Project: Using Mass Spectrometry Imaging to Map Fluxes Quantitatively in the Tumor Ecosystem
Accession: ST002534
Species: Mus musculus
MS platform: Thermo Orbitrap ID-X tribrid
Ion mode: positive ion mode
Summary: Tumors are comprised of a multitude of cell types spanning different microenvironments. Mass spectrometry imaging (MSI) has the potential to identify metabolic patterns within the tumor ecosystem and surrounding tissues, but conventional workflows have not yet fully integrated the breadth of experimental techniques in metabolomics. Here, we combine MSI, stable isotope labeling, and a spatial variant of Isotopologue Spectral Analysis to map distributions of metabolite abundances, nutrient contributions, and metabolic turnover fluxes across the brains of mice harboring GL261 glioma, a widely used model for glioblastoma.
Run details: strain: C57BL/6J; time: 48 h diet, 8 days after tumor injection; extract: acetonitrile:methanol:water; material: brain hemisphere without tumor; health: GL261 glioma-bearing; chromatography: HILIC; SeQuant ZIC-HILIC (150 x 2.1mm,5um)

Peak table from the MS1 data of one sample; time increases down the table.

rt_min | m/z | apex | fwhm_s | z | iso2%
9.71 | 90.055 | 3.9e3 | 37 | - | -
9.71 | 144.065 | 2.9e3 | 33 | - | -
9.71 | 123.040 | 2.5e3 | 29 | - | -
9.74 | 81.045 | 5.4e4 | 12 | - | -
9.74 | 80.049 | 1.6e4 | 18 | - | -
9.74 | 105.045 | 1.5e4 | 64 | - | -
9.74 | 178.975 | 1.3e4 | 8 | - | -
9.74 | 164.128 | 9.2e3 | 21 | - | -
9.74 | 103.075 | 6.8e3 | 33 | - | -
9.74 | 714.726 | 5.4e3 | 27 | - | -
9.74 | 95.060 | 4.4e3 | 14 | - | -
9.74 | 127.087 | 3.7e3 | 86 | - | -
9.77 | 212.092 | 5.0e4 | 17 | - | -
9.77 | 144.980 | 1.8e4 | 10 | - | -
9.77 | 306.082 | 1.1e4 | 12 | - | -
9.77 | 236.934 | 8.8e3 | 72 | - | -
9.77 | 103.955 | 3.8e3 | 39 | - | -
9.77 | 394.883 | 3.2e3 | 109 | - | -
9.77 | 416.865 | 2.2e3 | 21 | - | -
9.81 | 145.133 | 1.1e4 | 8 | - | -
9.81 | 190.163 | 9.6e3 | 8 | - | -
9.81 | 612.812 | 8.0e3 | 125 | - | -
9.81 | 93.045 | 7.1e3 | 8 | - | -
9.81 | 116.143 | 6.4e3 | 12 | - | -
9.81 | 150.055 | 5.0e3 | 21 | - | -
9.81 | 528.887 | 3.2e3 | 58 | - | -
9.81 | 214.253 | 2.9e3 | 109 | - | -
9.84 | 84.044 | 4.5e3 | 31 | - | -
9.84 | 198.149 | 2.4e3 | 27 | - | -
9.87 | 344.059 | 1.9e4 | 12 | - | -
9.87 | 74.096 | 1.7e4 | 37 | - | -
9.87 | 304.066 | 1.4e4 | 12 | - | -
9.87 | 130.159 | 1.4e4 | 51 | - | -
9.87 | 286.056 | 6.0e3 | 8 | - | -
9.87 | 276.071 | 5.9e3 | 8 | - | -
9.87 | 148.060 | 4.1e3 | 33 | - | -
9.90 | 189.157 | 4.3e4 | 14 | - | -
9.90 | 212.092 | 3.8e4 | 22 | - | -
9.90 | 130.086 | 1.2e4 | 14 | - | -
9.90 | 87.044 | 1.1e4 | 49 | - | -
9.90 | 112.051 | 9.4e3 | 12 | - | -
9.90 | 367.135 | 9.1e3 | 12 | - | -
9.90 | 113.107 | 6.9e3 | 35 | - | -
9.90 | 123.080 | 5.6e3 | 29 | - | -
9.90 | 139.018 | 5.6e3 | 74 | - | -
9.90 | 258.061 | 4.8e3 | 8 | - | -
9.90 | 390.891 | 3.3e3 | 64 | - | -
9.90 | 290.269 | 2.6e3 | 47 | - | -
9.90 | 214.087 | 2.4e3 | 14 | - | -
9.94 | 121.086 | 1.1e4 | 23 | - | -
9.94 | 93.040 | 9.3e3 | 20 | - | -
9.94 | 84.081 | 9.0e3 | 12 | - | -
9.94 | 95.060 | 5.7e3 | 12 | - | -
9.94 | 88.076 | 5.6e3 | 14 | - | -
9.94 | 206.154 | 4.6e3 | 18 | - | -
9.94 | 111.055 | 4.5e3 | 29 | - | -
9.94 | 86.096 | 4.2e3 | 25 | - | -
9.94 | 116.002 | 3.6e3 | 23 | - | -
9.97 | 74.096 | 6.2e4 | 39 | - | -
9.97 | 115.087 | 8.1e3 | 33 | - | -
9.97 | 123.964 | 7.8e3 | 14 | - | -
9.97 | 105.070 | 2.8e3 | 25 | - | -
10.00 | 173.478 | 1.2e4 | 27 | - | -
10.00 | 177.975 | 1.0e4 | 25 | - | -
10.00 | 116.143 | 6.3e3 | 23 | - | -
10.00 | 111.092 | 3.8e3 | 20 | - | -
10.00 | 90.021 | 2.7e3 | 29 | - | -
10.00 | 195.088 | 2.4e3 | 43 | - | -
10.03 | 114.091 | 9.7e3 | 39 | - | -
10.03 | 152.071 | 5.9e3 | 12 | - | -
10.03 | 163.133 | 5.0e3 | 39 | - | -
10.03 | 103.075 | 5.0e3 | 8 | - | -
10.03 | 72.081 | 4.6e3 | 14 | - | -
10.03 | 141.051 | 4.3e3 | 140 | - | -
10.03 | 154.123 | 3.0e3 | 84 | - | -
10.03 | 154.061 | 2.6e3 | 12 | - | -
10.07 | 193.998 | 4.6e4 | 235 | - | -
10.07 | 80.049 | 1.4e4 | 35 | - | -
10.07 | 112.051 | 9.7e3 | 10 | - | -
10.07 | 116.071 | 5.2e3 | 22 | - | -
10.07 | 238.024 | 3.2e3 | 16 | - | -
10.07 | 152.057 | 2.8e3 | 29 | - | -
10.07 | 234.077 | 2.3e3 | 18 | - | -
10.10 | 104.037 | 1.2e4 | 14 | - | -
10.10 | 190.107 | 7.9e3 | 14 | - | -
10.10 | 123.100 | 6.7e3 | 35 | - | -
10.10 | 237.937 | 4.4e3 | 45 | - | -
10.10 | 398.875 | 2.2e3 | 14 | - | -
10.13 | 74.096 | 1.7e4 | 8 | - | -
10.13 | 116.107 | 2.9e3 | 14 | - | -
10.13 | 110.060 | 2.7e3 | 84 | - | -
10.13 | 427.378 | 2.4e3 | 119 | - | -
10.16 | 130.159 | 1.3e4 | 8 | - | -
10.16 | 178.975 | 1.3e4 | 25 | - | -
10.16 | 103.086 | 6.3e3 | 8 | - | -
10.16 | 566.846 | 4.7e3 | 92 | - | -
10.16 | 280.994 | 3.3e3 | 95 | - | -
10.20 | 166.086 | 1.0e4 | 14 | - | -
10.20 | 96.044 | 4.1e3 | 58 | - | -
10.20 | 124.059 | 3.0e3 | 181 | - | -
10.20 | 129.066 | 2.7e3 | 22 | - | -
10.23 | 86.060 | 5.4e4 | 16 | - | -
10.23 | 86.059 | 1.1e4 | 14 | - | -
10.23 | 214.927 | 6.2e3 | 129 | - | -
10.23 | 99.055 | 5.1e3 | 72 | - | -
10.23 | 125.071 | 4.8e3 | 29 | - | -
10.23 | 115.123 | 3.0e3 | 39 | - | -
10.23 | 456.909 | 2.8e3 | 66 | - | -
10.23 | 111.080 | 2.5e3 | 49 | - | -
10.26 | 161.165 | 1.4e4 | 16 | - | -
10.26 | 116.071 | 6.5e3 | 18 | - | -
10.26 | 100.076 | 6.3e3 | 18 | - | -
10.26 | 170.118 | 4.8e3 | 51 | - | -
10.26 | 74.060 | 3.4e3 | 70 | - | -
10.29 | 79.042 | 5.9e4 | 14 | - | -
10.29 | 550.881 | 4.5e4 | 285 | - | -
10.29 | 352.928 | 3.5e4 | 14 | - | -
10.29 | 145.134 | 1.4e4 | 20 | - | -
10.29 | 87.044 | 1.1e4 | 23 | - | -
10.29 | 123.964 | 9.7e3 | 18 | - | -
10.29 | 83.060 | 9.5e3 | 16 | - | -
10.29 | 132.102 | 7.4e3 | 14 | - | -
10.29 | 116.107 | 5.7e3 | 16 | - | -
10.29 | 89.060 | 5.1e3 | 8 | - | -
10.29 | 84.044 | 5.1e3 | 20 | - | -
10.29 | 116.143 | 5.0e3 | 12 | - | -
10.29 | 222.029 | 3.6e3 | 164 | - | -
10.29 | 123.040 | 3.2e3 | 62 | - | -
10.29 | 395.891 | 3.0e3 | 31 | - | -
10.29 | 98.060 | 2.7e3 | 210 | - | -
10.29 | 228.196 | 2.6e3 | 62 | - | -
10.29 | 157.080 | 2.5e3 | 21 | - | -
10.29 | 155.070 | 2.5e3 | 53 | - | -
10.29 | 590.801 | 2.4e3 | 18 | - | -
10.33 | 190.107 | 9.5e3 | 25 | - | -
10.33 | 121.086 | 9.4e3 | 18 | - | -
10.33 | 103.075 | 6.5e3 | 25 | - | -
10.33 | 530.903 | 3.2e3 | 78 | - | -
10.33 | 124.076 | 2.6e3 | 27 | - | -
10.36 | 130.050 | 7.6e3 | 18 | - | -
10.36 | 147.076 | 4.8e3 | 21 | - | -
10.36 | 112.076 | 3.3e3 | 123 | - | -
10.36 | 75.055 | 2.8e3 | 43 | - | -
10.36 | 133.097 | 2.7e3 | 16 | - | -
10.36 | 108.068 | 2.7e3 | 16 | - | -
10.36 | 115.050 | 2.4e3 | 31 | - | -
10.39 | 132.077 | 1.2e4 | 29 | - | -
10.39 | 188.070 | 6.0e3 | 23 | - | -
10.39 | 246.177 | 3.6e3 | 10 | - | -
10.39 | 144.102 | 2.4e3 | 12 | - | -
10.42 | 123.055 | 5.6e4 | 64 | - | -
10.42 | 246.181 | 5.0e4 | 12 | 1 | -
10.42 | 574.827 | 2.8e4 | 237 | - | -
10.42 | 166.086 | 2.0e4 | 31 | - | -
10.42 | 202.180 | 1.8e4 | 87 | 1 | -
10.42 | 90.091 | 1.5e4 | 137 | - | -
10.42 | 110.071 | 1.2e4 | 16 | - | -
10.42 | 112.051 | 1.0e4 | 20 | - | -
10.42 | 113.107 | 7.6e3 | 27 | - | -
10.42 | 88.076 | 5.9e3 | 31 | - | -
10.42 | 103.956 | 5.8e3 | 37 | - | -
10.42 | 132.102 | 5.6e3 | 31 | - | -
10.42 | 102.055 | 4.8e3 | 68 | - | -
10.42 | 130.086 | 4.5e3 | 18 | - | -
10.42 | 150.055 | 4.3e3 | 18 | - | -
10.42 | 152.092 | 3.9e3 | 25 | - | -
10.42 | 629.838 | 2.8e3 | 16 | - | -
10.46 | 127.073 | 3.7e4 | 195 | - | -
10.46 | 161.128 | 1.8e4 | 8 | - | -
10.46 | 115.087 | 1.1e4 | 16 | - | -
10.46 | 255.098 | 8.1e3 | 18 | - | -
10.46 | 130.050 | 7.2e3 | 10 | - | -
10.46 | 123.080 | 6.1e3 | 12 | - | -
10.46 | 145.985 | 4.8e3 | 59 | - | -
10.46 | 195.123 | 4.7e3 | 80 | - | -
10.46 | 794.756 | 4.0e3 | 14 | - | -
10.46 | 84.081 | 3.7e3 | 21 | - | -
10.46 | 124.039 | 3.4e3 | 37 | - | -
10.46 | 162.009 | 3.1e3 | 49 | - | -
10.46 | 190.067 | 2.6e3 | 45 | - | -
10.46 | 432.847 | 2.4e3 | 23 | - | -
10.49 | 137.071 | 1.0e4 | 10 | - | -
10.49 | 144.102 | 8.5e3 | 8 | - | -
10.49 | 100.076 | 6.6e3 | 10 | - | -
10.49 | 134.012 | 3.2e3 | 74 | - | -
10.49 | 160.097 | 2.3e3 | 96 | - | -
10.52 | 100.112 | 5.6e4 | 14 | 1 | -
10.52 | 123.055 | 5.2e4 | 125 | - | -
10.52 | 100.111 | 1.1e4 | 25 | - | -
10.52 | 87.044 | 7.8e3 | 8 | - | -
10.52 | 72.081 | 7.2e3 | 25 | - | -
10.52 | 93.045 | 5.6e3 | 12 | - | -
10.52 | 412.873 | 4.2e3 | 203 | - | -
10.52 | 83.085 | 3.4e3 | 16 | - | -
10.52 | 132.065 | 2.7e3 | 91 | - | -
10.52 | 167.090 | 2.4e3 | 18 | - | -
10.56 | 79.042 | 6.5e4 | 45 | - | -
10.56 | 212.092 | 4.6e4 | 23 | - | -
10.56 | 416.873 | 3.3e4 | 239 | - | -
10.56 | 161.128 | 2.4e4 | 10 | - | -
